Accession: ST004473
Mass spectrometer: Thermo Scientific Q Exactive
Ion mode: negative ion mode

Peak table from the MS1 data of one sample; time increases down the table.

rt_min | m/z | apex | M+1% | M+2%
6.95 | 426.323 | 2.3e5 | - | -
6.95 | 543.493 | 2.2e5 | - | -
6.95 | 783.673 | 2.1e5 | 76 | -
6.95 | 479.992 | 2.0e5 | - | -
6.95 | 944.013 | 2.0e5 | 67 | 69
6.95 | 519.987 | 1.9e5 | - | -
6.95 | 274.483 | 1.9e5 | - | -
6.95 | 641.665 | 1.8e5 | - | -
6.95 | 409.321 | 1.7e5 | - | -
6.95 | 307.974 | 1.6e5 | - | -
6.95 | 545.490 | 1.5e5 | - | -
6.95 | 766.005 | 1.5e5 | - | -
6.95 | 732.001 | 1.4e5 | - | -
6.95 | 765.340 | 1.3e5 | - | -
6.95 | 874.008 | 1.3e5 | - | -
6.95 | 479.326 | 1.3e5 | - | -
6.95 | 386.481 | 1.2e5 | - | -
6.95 | 514.662 | 1.2e5 | - | -
6.95 | 764.674 | 1.2e5 | - | -
6.95 | 424.992 | 1.1e5 | - | -
6.95 | 604.332 | 1.0e5 | - | -
6.95 | 483.321 | 9.6e4 | - | -
6.95 | 980.679 | 9.5e4 | - | -
6.95 | 411.318 | 9.4e4 | - | -
6.95 | 447.985 | 9.2e4 | - | -
6.95 | 623.332 | 9.1e4 | - | -
6.95 | 278.477 | 8.9e4 | - | -
6.95 | 841.335 | 8.6e4 | - | -
6.95 | 838.340 | 8.1e4 | - | -
6.95 | 979.347 | 8.1e4 | - | -
6.95 | 147.066 | 8.0e4 | - | -
6.95 | 141.973 | 7.8e4 | - | -
6.95 | 180.947 | 6.6e4 | - | -
6.95 | 593.501 | 6.3e4 | - | -
6.97 | 427.654 | 3.8e5 | - | -
6.97 | 276.480 | 3.4e5 | - | -
6.97 | 466.984 | 3.3e5 | - | -
6.97 | 693.337 | 3.3e5 | - | -
6.97 | 146.967 | 3.3e5 | - | -
6.97 | 444.657 | 3.2e5 | - | -
6.97 | 445.988 | 3.1e5 | - | -
6.97 | 552.660 | 3.1e5 | - | -
6.97 | 487.495 | 3.1e5 | - | -
6.97 | 445.322 | 3.0e5 | - | -
6.97 | 275.481 | 2.9e5 | - | -
6.97 | 551.328 | 2.8e5 | - | -
6.97 | 352.989 | 2.7e5 | - | -
6.97 | 463.655 | 2.6e5 | - | -
6.97 | 326.488 | 2.3e5 | - | -
6.97 | 443.991 | 2.3e5 | - | -
6.97 | 277.478 | 2.2e5 | - | -
6.97 | 428.986 | 2.2e5 | - | -
6.97 | 300.985 | 2.0e5 | - | -
6.97 | 405.993 | 1.8e5 | - | -
6.97 | 802.006 | 1.8e5 | - | -
6.97 | 481.989 | 1.8e5 | - | -
6.97 | 447.319 | 1.8e5 | - | -
6.97 | 496.328 | 1.8e5 | - | -
6.97 | 406.991 | 1.8e5 | - | -
6.97 | 542.495 | 1.7e5 | - | -
6.97 | 766.671 | 1.7e5 | - | -
6.97 | 550.663 | 1.7e5 | - | -
6.97 | 304.979 | 1.6e5 | - | -
6.97 | 482.655 | 1.6e5 | - | -
6.97 | 785.670 | 1.6e5 | 75 | -
6.97 | 501.654 | 1.6e5 | - | -
6.97 | 570.994 | 1.6e5 | - | -
6.97 | 730.669 | 1.5e5 | 67 | -
6.97 | 874.673 | 1.5e5 | - | -
6.97 | 429.651 | 1.5e5 | - | -
6.97 | 659.332 | 1.5e5 | - | -
6.97 | 568.996 | 1.4e5 | - | -
6.97 | 410.652 | 1.4e5 | - | -
6.97 | 840.670 | 1.4e5 | 77 | -
6.97 | 605.663 | 1.4e5 | - | -
6.97 | 800.010 | 1.3e5 | - | -
6.97 | 554.657 | 1.3e5 | - | -
6.97 | 172.098 | 1.3e5 | - | -
6.97 | 660.664 | 1.3e5 | - | -
6.97 | 677.666 | 1.3e5 | - | -
6.97 | 604.997 | 1.3e5 | - | -
6.97 | 767.337 | 1.2e5 | - | -
6.97 | 782.008 | 1.2e5 | - | -
6.97 | 588.661 | 1.2e5 | - | -
6.97 | 643.662 | 1.2e5 | - | -
6.97 | 676.335 | 1.1e5 | - | -
6.97 | 768.002 | 1.1e5 | - | -
6.97 | 425.657 | 1.1e5 | - | -
6.97 | 728.672 | 1.1e5 | 81 | -
6.97 | 781.010 | 1.1e5 | - | -
6.97 | 443.325 | 1.1e5 | - | -
6.97 | 839.505 | 1.1e5 | - | -
6.97 | 675.669 | 1.1e5 | - | -
6.97 | 586.664 | 1.1e5 | - | -
6.97 | 978.682 | 9.8e4 | - | -
6.97 | 624.663 | 9.8e4 | - | -
6.97 | 926.344 | 9.7e4 | - | -
6.97 | 875.339 | 9.3e4 | - | -
6.97 | 330.980 | 9.1e4 | - | -
6.97 | 732.665 | 9.0e4 | - | -
6.97 | 196.973 | 9.0e4 | - | -
6.97 | 356.483 | 8.6e4 | - | -
6.97 | 193.070 | 8.6e4 | - | -
6.97 | 942.681 | 8.3e4 | - | -
6.97 | 194.976 | 8.2e4 | - | -
6.97 | 945.344 | 8.0e4 | - | -
6.97 | 478.661 | 7.9e4 | - | -
6.97 | 254.971 | 7.9e4 | - | -
6.97 | 201.967 | 7.3e4 | - | -
6.97 | 567.000 | 7.1e4 | - | -
6.97 | 925.014 | 7.0e4 | - | -
6.97 | 919.508 | 6.9e4 | - | -
6.97 | 639.002 | 6.6e4 | - | -
6.97 | 231.953 | 6.5e4 | - | -
6.97 | 703.501 | 6.3e4 | - | -
6.97 | 233.950 | 4.7e4 | - | -
7.00 | 110.917 | 4.0e5 | - | -
7.00 | 434.491 | 3.4e5 | - | -
7.00 | 500.988 | 3.2e5 | - | -
7.00 | 492.487 | 3.1e5 | 49 | 20
7.00 | 438.485 | 3.0e5 | - | -
7.00 | 428.320 | 2.9e5 | - | -
7.00 | 385.482 | 2.9e5 | - | -
7.00 | 623.997 | 2.9e5 | - | -
7.00 | 513.996 | 2.8e5 | - | -
7.00 | 481.323 | 2.7e5 | - | -
7.00 | 380.490 | 2.4e5 | - | -
7.00 | 622.000 | 2.3e5 | - | -
7.00 | 480.658 | 2.3e5 | - | -
7.00 | 553.992 | 2.1e5 | - | -
7.00 | 514.994 | 2.0e5 | 115 | -
7.00 | 413.981 | 2.0e5 | - | -
7.00 | 518.656 | 1.8e5 | - | -
7.00 | 569.995 | 1.8e5 | - | -
7.00 | 459.994 | 1.7e5 | - | -
7.00 | 359.979 | 1.7e5 | - | -
7.00 | 677.001 | 1.6e5 | 38 | 87
7.00 | 642.330 | 1.6e5 | - | -
7.00 | 333.477 | 1.6e5 | - | -
7.00 | 439.484 | 1.6e5 | 42 | -
7.00 | 802.671 | 1.6e5 | - | -
7.00 | 801.340 | 1.5e5 | - | -
7.00 | 658.667 | 1.5e5 | - | -
7.00 | 541.496 | 1.5e5 | - | -
7.00 | 697.997 | 1.4e5 | - | -
7.00 | 360.978 | 1.3e5 | - | -
7.00 | 872.676 | 1.3e5 | - | -
7.00 | 927.675 | 1.3e5 | - | -
7.00 | 606.329 | 1.3e5 | - | -
7.00 | 546.489 | 1.2e5 | - | -
7.00 | 642.997 | 1.2e5 | - | -
7.00 | 433.493 | 1.2e5 | - | -
7.00 | 837.508 | 1.2e5 | - | -
7.00 | 103.023 | 1.2e5 | - | -
7.00 | 164.012 | 1.2e5 | - | -
7.00 | 871.344 | 1.2e5 | - | -
7.00 | 178.950 | 1.2e5 | - | -
7.00 | 834.678 | 1.1e5 | 151 | -
7.00 | 803.338 | 1.1e5 | - | -
7.00 | 675.004 | 9.9e4 | 62 | -
7.00 | 567.998 | 9.8e4 | - | -
7.00 | 129.019 | 9.7e4 | - | -
7.00 | 391.653 | 9.6e4 | - | -
7.00 | 555.323 | 9.3e4 | - | -
7.00 | 572.991 | 9.2e4 | - | -
7.00 | 928.341 | 9.1e4 | - | -
7.00 | 698.662 | 9.0e4 | - | -
7.00 | 328.983 | 8.6e4 | - | -
7.00 | 430.317 | 8.4e4 | - | -
7.00 | 549.997 | 8.4e4 | - | -
7.00 | 787.668 | 8.1e4 | - | -
7.00 | 143.970 | 8.0e4 | - | -
7.00 | 876.004 | 7.9e4 | - | -
7.00 | 468.981 | 7.2e4 | - | -
7.00 | 704.500 | 7.1e4 | - | -
7.00 | 768.668 | 7.1e4 | - | -
7.00 | 620.003 | 7.0e4 | - | -
7.00 | 319.241 | 7.0e4 | - | -
7.00 | 129.941 | 6.4e4 | - | -
7.00 | 331.961 | 4.7e4 | - | -
7.02 | 159.066 | 3.5e5 | - | -
7.02 | 158.082 | 3.0e5 | - | -
7.02 | 102.020 | 2.8e5 | - | -
7.02 | 597.495 | 2.4e5 | - | -
7.02 | 624.995 | 2.4e5 | - | -
7.02 | 622.999 | 2.4e5 | - | -
7.02 | 596.497 | 2.3e5 | - | -
7.02 | 598.494 | 2.0e5 | 63 | 36
7.02 | 625.994 | 2.0e5 | - | -
7.02 | 458.996 | 1.9e5 | - | -
7.02 | 544.491 | 1.9e5 | - | -
7.02 | 730.003 | 1.8e5 | 56 | -
7.02 | 112.999 | 1.8e5 | - | -
7.02 | 594.500 | 1.6e5 | - | -
7.02 | 621.002 | 1.3e5 | - | -
7.02 | 571.992 | 1.2e5 | - | -
7.02 | 142.919 | 1.1e5 | - | -
7.02 | 942.016 | 1.1e5 | - | -
7.02 | 804.003 | 1.1e5 | - | -
7.02 | 661.330 | 1.0e5 | - | -
7.02 | 329.982 | 9.6e4 | - | -
7.02 | 176.953 | 8.7e4 | - | -
7.02 | 757.503 | 7.6e4 | - | -
7.02 | 756.506 | 6.6e4 | - | -
7.02 | 758.503 | 6.2e4 | - | -
7.02 | 192.067 | 5.8e4 | - | -
7.02 | 122.045 | 5.8e4 | - | -
7.04 | 329.093 | 2.7e5 | - | -
7.04 | 145.070 | 2.5e5 | - | -
7.04 | 144.067 | 1.8e5 | - | -
7.04 | 105.019 | 1.6e5 | - | -
7.04 | 126.031 | 1.3e5 | - | -
7.04 | 202.929 | 6.3e4 | - | -
7.04 | 215.129 | 6.1e4 | - | -
7.04 | 157.051 | 5.4e4 | - | -
7.04 | 182.002 | 4.9e4 | - | -
7.07 | 88.004 | 3.8e5 | - | -
7.07 | 198.954 | 3.5e5 | - | -
7.07 | 116.035 | 3.5e5 | - | -
7.07 | 87.009 | 3.2e5 | - | -
7.07 | 98.025 | 1.6e5 | - | -
7.07 | 137.024 | 1.4e5 | - | -
7.07 | 200.932 | 1.3e5 | - | -
7.07 | 144.870 | 1.3e5 | - | -
7.07 | 130.051 | 1.2e5 | - | -
7.07 | 146.867 | 1.1e5 | - | -
7.07 | 198.935 | 1.1e5 | - | -
7.07 | 185.082 | 9.9e4 | - | -
7.07 | 201.113 | 8.5e4 | - | -
7.07 | 138.067 | 6.4e4 | - | -
7.07 | 126.056 | 6.3e4 | - | -
7.07 | 125.097 | 5.6e4 | - | -
7.07 | 170.082 | 5.0e4 | - | -
7.07 | 143.035 | 4.7e4 | - | -
7.07 | 148.864 | 4.0e4 | - | -
7.09 | 106.041 | 3.8e5 | - | -
7.09 | 179.038 | 2.6e5 | - | -
7.09 | 165.078 | 1.9e5 | - | -
7.09 | 74.024 | 1.7e5 | - | -
7.09 | 108.902 | 1.5e5 | - | -
7.09 | 128.892 | 1.2e5 | - | -
7.09 | 171.066 | 1.0e5 | - | -
7.09 | 110.899 | 9.7e4 | - | -
7.09 | 163.040 | 9.1e4 | - | -
7.09 | 197.958 | 8.7e4 | - | -
7.09 | 118.051 | 8.3e4 | - | -
7.09 | 122.025 | 8.2e4 | - | -
7.09 | 137.083 | 6.9e4 | - | -
7.09 | 215.010 | 6.6e4 | - | -
7.09 | 112.040 | 6.0e4 | - | -
7.09 | 145.087 | 4.8e4 | - | -
7.09 | 135.031 | 3.7e4 | - | -
7.12 | 281.249 | 3.3e5 | - | -
7.12 | 218.094 | 1.9e5 | - | -
7.12 | 121.033 | 1.5e5 | - | -
7.12 | 118.970 | 1.4e5 | - | -
7.12 | 130.889 | 1.3e5 | - | -
7.12 | 71.014 | 1.3e5 | - | -
7.12 | 276.932 | 1.3e5 | - | -
7.12 | 279.233 | 1.2e5 | - | -
7.12 | 131.071 | 1.0e5 | - | -
7.12 | 220.971 | 1.0e5 | - | -
7.12 | 162.020 | 1.0e5 | - | -
7.12 | 323.011 | 9.3e4 | - | -
7.12 | 335.125 | 8.7e4 | - | -
7.12 | 128.072 | 8.3e4 | - | -
7.12 | 141.092 | 8.3e4 | - | -
7.12 | 365.012 | 6.5e4 | - | -
7.12 | 168.136 | 5.3e4 | - | -
7.12 | 110.025 | 5.1e4 | - | -
7.12 | 159.103 | 4.8e4 | - | -
7.12 | 171.056 | 4.8e4 | - | -
7.12 | 259.921 | 4.4e4 | - | -
7.14 | 116.973 | 3.9e5 | - | -
7.14 | 173.004 | 3.1e5 | - | -
7.14 | 135.045 | 3.1e5 | - | -
7.14 | 206.040 | 3.0e5 | - | -
7.14 | 74.024 | 2.8e5 | - | -
7.14 | 157.908 | 2.8e5 | - | -
7.14 | 146.025 | 2.8e5 | - | -
7.14 | 98.967 | 2.7e5 | - | -
7.14 | 164.839 | 2.7e5 | - | -
7.14 | 258.921 | 2.4e5 | - | -
7.14 | 162.842 | 2.3e5 | - | -
7.14 | 158.061 | 2.2e5 | - | -
7.14 | 287.034 | 2.0e5 | - | -
7.14 | 143.071 | 1.6e5 | - | -
7.14 | 85.029 | 1.6e5 | - | -
7.14 | 157.087 | 1.5e5 | - | -
7.14 | 241.217 | 1.4e5 | - | -
7.14 | 276.978 | 1.4e5 | - | -
7.14 | 166.835 | 9.6e4 | - | -
7.14 | 137.036 | 9.4e4 | - | -
7.14 | 329.082 | 9.3e4 | - | -
7.14 | 94.030 | 9.0e4 | - | -
7.14 | 329.923 | 8.5e4 | - | -
7.14 | 80.965 | 7.7e4 | - | -
7.14 | 136.040 | 7.3e4 | - | -
7.14 | 205.047 | 6.6e4 | - | -
7.14 | 166.836 | 6.5e4 | - | -
7.14 | 147.031 | 6.4e4 | - | -
7.14 | 257.925 | 6.3e4 | - | -
7.14 | 123.020 | 6.0e4 | - | -
7.14 | 278.975 | 5.6e4 | - | -
7.14 | 167.054 | 5.5e4 | - | -
7.14 | 222.991 | 5.4e4 | - | -
7.14 | 76.031 | 5.3e4 | - | -
7.14 | 167.997 | 4.7e4 | - | -
7.14 | 186.041 | 4.2e4 | - | -
7.14 | 227.023 | 4.1e4 | - | -
7.14 | 168.832 | 3.8e4 | - | -
7.14 | 311.912 | 3.7e4 | - | -
7.14 | 203.046 | 3.6e4 | - | -
7.14 | 95.976 | 3.6e4 | - | -
7.14 | 191.034 | 3.5e4 | - | -
7.14 | 128.901 | 3.5e4 | - | -
7.14 | 112.015 | 3.3e4 | - | -
7.16 | 243.082 | 3.9e5 | - | -
7.16 | 171.103 | 2.6e5 | - | -
7.16 | 184.927 | 2.5e5 | - | -
7.16 | 227.202 | 2.3e5 | - | -
7.16 | 135.895 | 2.1e5 | - | -
7.16 | 150.887 | 2.1e5 | - | -
7.16 | 144.045 | 2.0e5 | - | -
7.16 | 148.040 | 2.0e5 | - | -
7.16 | 220.031 | 1.7e5 | - | -
7.16 | 152.035 | 1.5e5 | - | -
7.16 | 312.909 | 1.5e5 | 21 | 39
7.16 | 187.039 | 1.5e5 | - | -
7.16 | 225.026 | 1.2e5 | - | -
7.16 | 210.842 | 1.2e5 | - | -
7.16 | 113.055 | 1.2e5 | - | -
7.16 | 223.029 | 1.1e5 | - | -
7.16 | 233.045 | 1.1e5 | - | -
7.16 | 188.023 | 1.1e5 | - | -
7.16 | 175.001 | 1.0e5 | - | -
7.16 | 132.900 | 1.0e5 | - | -
7.16 | 164.838 | 8.0e4 | - | -
7.16 | 86.025 | 7.8e4 | - | -
7.16 | 252.979 | 7.5e4 | - | -
7.16 | 137.892 | 7.4e4 | - | -
7.16 | 149.024 | 7.1e4 | - | -
7.16 | 226.014 | 6.9e4 | - | -
7.16 | 118.030 | 6.7e4 | - | -
7.16 | 154.881 | 6.4e4 | - | -
7.16 | 137.987 | 6.0e4 | - | -
7.16 | 192.030 | 5.9e4 | - | -
7.16 | 120.045 | 5.9e4 | - | -
7.16 | 194.046 | 5.7e4 | - | -
7.16 | 145.041 | 5.7e4 | - | -
7.16 | 189.036 | 5.3e4 | - | -
7.16 | 165.837 | 4.8e4 | - | -
7.16 | 263.097 | 4.8e4 | - | -
7.16 | 130.040 | 4.7e4 | - | -
7.16 | 160.040 | 4.5e4 | - | -
7.16 | 188.035 | 3.3e4 | - | -
7.16 | 167.035 | 3.3e4 | - | -
7.19 | 210.932 | 4.0e5 | - | -
7.19 | 209.949 | 3.5e5 | 15 | 12
7.19 | 138.020 | 3.3e5 | 8 | -
7.19 | 154.062 | 3.1e5 | - | -
7.19 | 199.170 | 3.0e5 | - | -
7.19 | 268.801 | 2.0e5 | - | -
7.19 | 205.050 | 1.9e5 | - | -
7.19 | 152.884 | 1.9e5 | - | -
7.19 | 111.020 | 1.5e5 | - | -
7.19 | 270.798 | 1.2e5 | - | -
7.19 | 74.962 | 1.2e5 | - | -
7.19 | 209.934 | 9.4e4 | - | -
7.19 | 207.047 | 6.6e4 | - | -
7.19 | 212.839 | 6.1e4 | - | -
7.19 | 89.035 | 5.6e4 | - | -
7.19 | 253.033 | 5.4e4 | - | -
7.19 | 272.795 | 5.2e4 | - | -
7.19 | 328.757 | 4.9e4 | - | -
7.19 | 165.019 | 4.7e4 | - | -
7.19 | 326.760 | 4.7e4 | - | -
7.19 | 246.913 | 4.6e4 | - | -
7.19 | 76.959 | 4.4e4 | - | -
7.19 | 244.916 | 3.6e4 | - | -
7.19 | 187.061 | 3.4e4 | - | -
7.21 | 266.804 | 1.3e5 | - | -
7.21 | 122.025 | 6.8e4 | - | -
7.21 | 100.004 | 4.6e4 | - | -
7.21 | 189.861 | 4.5e4 | - | -
7.21 | 96.960 | 3.5e4 | - | -
7.21 | 76.039 | 3.3e4 | - | -
7.24 | 129.092 | 3.8e5 | 8 | -
7.24 | 250.982 | 1.8e5 | - | -
7.24 | 89.043 | 1.4e5 | - | -
7.24 | 182.057 | 6.4e4 | - | -
7.24 | 115.007 | 4.7e4 | - | -
7.24 | 111.009 | 4.0e4 | - | -
7.24 | 74.033 | 4.0e4 | - | -
7.24 | 216.078 | 3.7e4 | - | -
7.24 | 293.029 | 3.4e4 | - | -
7.26 | 121.944 | 1.3e5 | - | -
7.26 | 263.064 | 1.0e5 | - | -
7.26 | 248.973 | 9.3e4 | - | -
7.26 | 261.067 | 9.3e4 | - | -
